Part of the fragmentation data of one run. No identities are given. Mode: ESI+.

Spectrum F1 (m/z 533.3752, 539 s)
[
[235.122:19.2];
[249.107:27.5];
[278.245:24.5];
[280.263:22.2];
[297.034:38.9];
[356.146:21.6];
[362.916:21.0];
[372.330:20.4];
[372.918:21.6];
[430.918:22.8];
[443.335:19.8];
[471.183:21.0];
[496.313:19.2];
[529.370:19.8];
[531.249:27.5];
[531.353:30.5];
[531.393:44.9];
[533.379:100.0]
]

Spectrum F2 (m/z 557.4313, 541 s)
[
[205.094:12.3];
[207.100:7.0];
[213.123:6.5];
[216.929:7.7];
[226.951:10.5];
[284.809:8.1];
[306.158:8.6];
[369.324:8.1];
[384.256:11.9];
[403.187:9.3];
[515.652:6.7];
[529.542:8.4];
[554.369:8.8];
[554.479:9.1];
[554.554:7.7];
[555.398:9.1];
[555.877:10.5];
[557.434:100.0]
]

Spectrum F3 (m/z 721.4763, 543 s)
[
[187.967:63.4];
[226.113:64.6];
[241.158:65.9];
[275.902:50.0];
[334.050:59.8];
[343.265:52.5];
[447.907:53.7];
[478.405:53.7];
[516.626:70.8];
[529.490:54.9];
[533.371:50.0];
[548.942:64.6];
[588.320:53.7];
[652.910:67.1];
[664.080:47.6];
[689.920:73.2];
[718.792:51.2];
[719.491:100.0]
]

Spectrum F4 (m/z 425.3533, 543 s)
[
[105.065:8.6];
[133.069:9.9];
[139.038:3.3];
[147.117:8.4];
[150.976:5.1];
[153.128:5.5];
[184.894:7.0];
[196.854:6.0];
[212.014:8.0];
[230.154:2.7];
[259.111:8.6];
[263.148:7.8];
[283.050:4.9];
[290.082:12.3];
[341.888:3.1];
[387.868:7.4];
[404.690:6.0];
[425.357:100.0]
]

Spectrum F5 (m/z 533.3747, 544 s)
[
[221.084:12.1];
[226.954:14.1];
[236.156:14.9];
[278.800:15.7];
[339.658:14.5];
[395.166:14.5];
[413.369:17.3];
[451.327:14.5];
[473.270:17.7];
[473.374:13.3];
[485.454:16.9];
[487.781:25.8];
[516.365:15.7];
[529.771:20.2];
[530.375:12.5];
[530.875:12.5];
[531.356:12.1];
[533.380:100.0]
]

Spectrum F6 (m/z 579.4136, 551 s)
[
[168.214:35.7];
[184.891:24.0];
[239.906:37.2];
[242.927:30.2];
[286.318:31.0];
[335.785:24.8];
[337.169:26.4];
[365.132:37.2];
[382.323:31.8];
[397.278:25.6];
[488.877:30.2];
[512.957:27.1];
[520.072:25.6];
[543.344:38.0];
[561.372:27.9];
[577.367:24.8];
[577.404:58.2];
[579.422:100.0]
]

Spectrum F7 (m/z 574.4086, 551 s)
[
[226.944:58.9];
[227.955:58.9];
[251.139:78.6];
[291.172:94.6];
[301.906:60.7];
[317.175:75.0];
[322.208:92.9];
[337.099:53.6];
[425.074:55.4];
[430.912:57.1];
[442.856:55.4];
[463.360:58.9];
[478.969:66.1];
[495.589:67.9];
[501.727:57.1];
[505.291:69.6];
[572.410:100.0];
[572.894:84.0]
]

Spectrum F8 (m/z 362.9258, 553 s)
[
[98.071:15.1];
[135.085:15.4];
[147.119:11.0];
[158.965:27.7];
[159.963:12.9];
[163.089:18.2];
[196.172:6.3];
[224.884:11.0];
[226.952:100.0];
[227.146:3.8];
[227.949:13.8];
[228.173:4.1];
[243.100:10.1];
[253.274:12.0];
[294.949:14.8];
[355.271:17.9];
[361.140:6.9];
[361.216:3.8]
]

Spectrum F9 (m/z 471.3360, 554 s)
[
[145.112:100.0];
[189.914:27.8];
[203.061:24.3];
[270.968:31.9];
[331.282:25.7];
[362.116:4.2];
[403.288:24.3];
[404.832:20.8];
[409.008:9.0];
[411.277:32.6];
[417.326:16.7];
[451.353:23.6];
[468.297:27.1];
[469.253:18.8];
[469.301:24.3];
[469.360:36.1];
[471.341:91.7]
]

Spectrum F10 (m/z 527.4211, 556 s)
[
[184.877:9.6];
[189.044:14.9];
[199.940:14.6];
[226.952:28.3];
[229.170:12.3];
[252.879:13.0];
[255.102:16.5];
[273.176:13.8];
[389.846:18.8];
[390.853:16.1];
[499.192:10.3];
[511.442:8.8];
[511.505:19.9];
[513.226:11.1];
[522.948:9.6];
[525.345:13.0];
[525.424:11.9];
[527.423:100.0]
]

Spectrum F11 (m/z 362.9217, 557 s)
[
[78.081:26.1];
[106.030:14.1];
[158.865:22.8];
[158.963:56.5];
[209.004:28.3];
[225.106:17.9];
[226.949:100.0];
[243.091:26.1];
[256.220:3.3];
[295.904:13.6];
[346.292:15.2];
[355.786:22.3];
[361.194:20.7];
[361.234:22.3];
[361.264:22.3]
]

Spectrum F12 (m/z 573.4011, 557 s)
[
[169.092:48.3];
[294.936:27.0];
[316.155:48.3];
[317.170:100.0];
[319.209:38.2];
[320.851:28.1];
[341.266:25.8];
[362.910:52.8];
[438.376:41.6];
[501.400:32.6];
[507.152:32.6];
[514.399:28.1];
[520.793:43.8];
[561.988:36.0];
[569.401:57.3];
[570.451:58.5];
[571.431:34.8];
[571.492:31.5]
]

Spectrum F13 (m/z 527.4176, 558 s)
[
[168.163:8.9];
[226.952:17.3];
[302.070:8.9];
[306.883:8.4];
[320.856:7.1];
[361.238:7.8];
[374.861:8.9];
[388.853:11.0];
[389.876:12.3];
[401.392:6.8];
[404.244:5.7];
[492.113:8.4];
[524.306:8.9];
[525.306:8.4];
[525.352:7.5];
[525.397:7.1];
[525.602:8.4];
[527.423:100.0]
]

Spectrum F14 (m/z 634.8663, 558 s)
[
[222.933:28.7];
[226.885:40.9];
[226.950:100.0];
[310.278:29.8];
[362.913:38.7];
[430.913:52.0];
[431.897:25.4];
[498.889:84.5];
[565.274:38.7];
[565.322:24.9];
[600.449:27.1];
[615.105:24.9];
[631.449:32.1];
[632.098:26.5];
[632.310:44.8];
[632.464:53.6];
[632.639:24.3];
[633.059:29.3]
]

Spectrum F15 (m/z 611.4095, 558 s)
[
[200.945:40.0];
[250.248:48.4];
[266.154:44.2];
[283.253:43.1];
[309.297:54.8];
[311.296:53.7];
[329.138:42.1];
[342.070:46.3];
[352.803:52.6];
[404.928:43.1];
[412.344:52.6];
[479.349:52.6];
[590.725:55.8];
[608.435:41.0];
[608.949:100.0];
[609.446:83.1];
[609.731:61.0];
[609.900:80.0]
]

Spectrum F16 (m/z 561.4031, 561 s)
[
[226.955:29.1];
[275.117:27.3];
[305.183:38.5];
[306.174:28.2];
[352.898:38.5];
[365.136:30.8];
[366.144:35.9];
[393.217:26.5];
[408.716:37.6];
[517.252:31.6];
[532.339:44.4];
[538.307:28.2];
[554.286:29.9];
[558.364:27.3];
[558.419:48.7];
[559.340:28.2];
[559.392:73.5];
[561.402:100.0]
]

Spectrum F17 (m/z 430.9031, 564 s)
[
[90.976:19.2];
[91.058:17.8];
[113.105:16.9];
[158.962:18.3];
[165.057:19.2];
[199.009:11.0];
[217.839:12.3];
[226.950:100.0];
[227.957:14.2];
[287.122:16.4];
[294.938:17.8];
[297.868:12.8];
[311.292:16.4];
[318.849:15.5];
[365.145:21.5];
[428.368:11.9];
[429.221:12.8];
[429.310:15.1]
]

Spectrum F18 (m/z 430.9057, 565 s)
[
[95.084:9.1];
[130.894:6.6];
[151.908:7.0];
[158.964:6.8];
[159.030:9.7];
[162.995:7.8];
[184.887:6.8];
[226.950:100.0];
[294.940:8.7];
[311.295:8.7];
[362.923:15.0];
[365.156:9.7];
[368.354:7.2];
[387.255:6.8];
[428.318:8.0];
[428.383:9.9];
[429.233:8.3];
[429.319:6.8]
]

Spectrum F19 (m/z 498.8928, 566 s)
[
[144.813:9.5];
[158.966:28.2];
[169.071:13.9];
[175.205:11.2];
[185.213:16.3];
[226.951:100.0];
[228.953:9.2];
[296.946:9.5];
[351.202:12.9];
[362.925:25.2];
[382.835:12.2];
[385.168:9.5];
[430.911:13.9];
[459.285:13.6];
[461.484:8.5];
[471.898:16.7];
[496.324:13.6];
[496.359:15.0]
]

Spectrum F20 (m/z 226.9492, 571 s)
[
[140.814:18.0];
[143.959:12.0];
[158.966:100.0];
[159.083:10.5];
[159.973:28.6];
[184.977:25.6];
[187.081:27.8];
[203.007:29.3];
[213.138:27.1];
[225.099:25.6];
[225.126:27.8]
]

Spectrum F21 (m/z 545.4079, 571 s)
[
[135.004:13.1];
[158.960:16.6];
[276.931:13.5];
[302.146:12.7];
[342.335:5.4];
[345.928:2.3];
[435.885:2.3];
[449.132:16.2];
[451.028:19.3];
[477.346:13.1];
[516.236:11.6];
[523.296:9.6];
[539.626:4.6];
[543.374:17.0];
[545.414:100.0]
]

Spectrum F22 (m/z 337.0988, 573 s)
[
[114.126:5.9];
[132.986:7.8];
[183.143:8.4];
[200.917:6.3];
[211.998:8.2];
[226.220:6.3];
[231.210:6.5];
[321.313:14.7];
[335.009:3.6];
[335.184:10.9];
[335.304:5.2];
[337.102:100.0]
]

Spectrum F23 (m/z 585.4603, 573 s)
[
[172.198:9.7];
[180.002:8.3];
[198.139:9.3];
[199.166:8.5];
[226.945:8.5];
[242.925:10.6];
[243.939:16.1];
[378.911:8.5];
[395.345:9.7];
[406.467:9.5];
[411.363:18.2];
[427.000:8.3];
[427.235:10.6];
[561.399:9.7];
[582.586:8.5];
[583.453:11.2];
[583.884:9.7];
[585.467:100.0]
]

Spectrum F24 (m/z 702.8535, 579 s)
[
[151.926:32.2];
[226.949:100.0];
[365.137:33.6];
[430.913:45.2];
[548.123:26.9];
[566.885:64.0];
[634.884:31.7];
[699.032:74.5];
[699.112:31.7];
[699.250:25.5];
[699.422:31.2];
[699.537:59.6];
[699.781:28.9];
[700.024:55.3];
[700.524:40.9];
[700.580:44.7];
[700.987:28.9];
[702.862:92.8]
]

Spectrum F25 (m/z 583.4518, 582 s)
[
[158.971:9.9];
[217.107:9.1];
[226.951:12.1];
[243.936:9.4];
[298.279:9.9];
[315.735:9.4];
[413.867:9.6];
[447.898:20.6];
[465.212:10.7];
[479.330:9.1];
[541.360:15.0];
[580.724:15.8];
[580.870:14.7];
[581.064:19.0];
[581.406:11.0];
[581.468:14.7];
[581.893:10.5];
[583.453:100.0]
]

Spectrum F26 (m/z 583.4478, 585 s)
[
[158.965:35.7];
[226.949:23.8];
[243.901:22.2];
[243.948:28.6];
[257.013:23.0];
[312.270:31.0];
[338.393:32.5];
[362.920:47.6];
[381.299:27.0];
[388.844:24.6];
[409.351:28.6];
[418.372:21.4];
[539.013:44.4];
[580.726:49.2];
[580.865:19.8];
[581.394:36.5];
[581.715:43.7];
[583.450:100.0]
]

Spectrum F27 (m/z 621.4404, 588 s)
[
[75.915:32.9];
[148.937:25.0];
[162.941:25.0];
[226.957:35.7];
[255.266:32.9];
[263.129:34.3];
[311.298:25.7];
[318.237:25.7];
[338.101:29.3];
[352.917:25.7];
[420.894:31.4];
[489.845:30.7];
[600.393:27.9];
[617.905:27.1];
[619.464:25.7];
[619.574:27.9];
[619.866:41.4];
[621.444:100.0]
]

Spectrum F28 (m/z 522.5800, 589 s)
[
[99.888:55.0];
[184.889:57.9];
[226.950:84.0];
[235.134:63.7];
[252.877:100.0];
[287.205:63.7];
[289.148:62.3];
[296.313:59.4];
[334.805:50.7];
[382.439:66.7];
[388.849:52.1];
[430.904:56.5];
[437.327:92.7];
[473.868:49.2];
[479.264:56.5];
[487.285:71.0];
[519.368:50.7];
[520.576:50.7]
]

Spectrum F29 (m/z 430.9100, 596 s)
[
[151.812:11.1];
[156.988:10.1];
[158.961:31.7];
[169.158:7.4];
[187.094:6.9];
[226.106:12.8];
[226.950:100.0];
[227.947:9.6];
[228.943:9.3];
[235.128:9.3];
[252.881:7.9];
[265.307:9.1];
[294.934:12.5];
[362.933:7.6];
[363.906:3.7];
[365.125:8.4];
[382.837:5.4];
[428.351:8.1]
]

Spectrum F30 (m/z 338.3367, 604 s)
[
[139.110:37.3];
[181.987:46.7];
[285.069:54.6];
[326.210:100.0]
]

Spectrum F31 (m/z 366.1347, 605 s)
[
[279.119:100.0];
[301.853:75.5];
[364.169:71.4];
[364.397:95.9]
]

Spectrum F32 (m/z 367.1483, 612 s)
[
[170.061:39.1];
[254.883:30.9];
[282.933:54.5];
[286.860:20.0];
[300.883:32.7];
[325.858:36.4];
[341.255:36.4];
[348.374:35.4];
[352.838:37.3];
[365.136:100.0]
]

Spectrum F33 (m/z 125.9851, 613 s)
[
[110.010:57.1];
[116.968:24.6];
[123.964:30.2];
[124.087:100.0]
]

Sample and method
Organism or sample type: Homo sapiens
Instrument: maXis
Study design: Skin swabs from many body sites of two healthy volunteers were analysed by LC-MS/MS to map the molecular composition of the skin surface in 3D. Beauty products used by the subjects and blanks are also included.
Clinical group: healthy
Extract: ethanol-water (1:1)
Method: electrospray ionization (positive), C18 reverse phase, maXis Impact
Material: skin swab
Data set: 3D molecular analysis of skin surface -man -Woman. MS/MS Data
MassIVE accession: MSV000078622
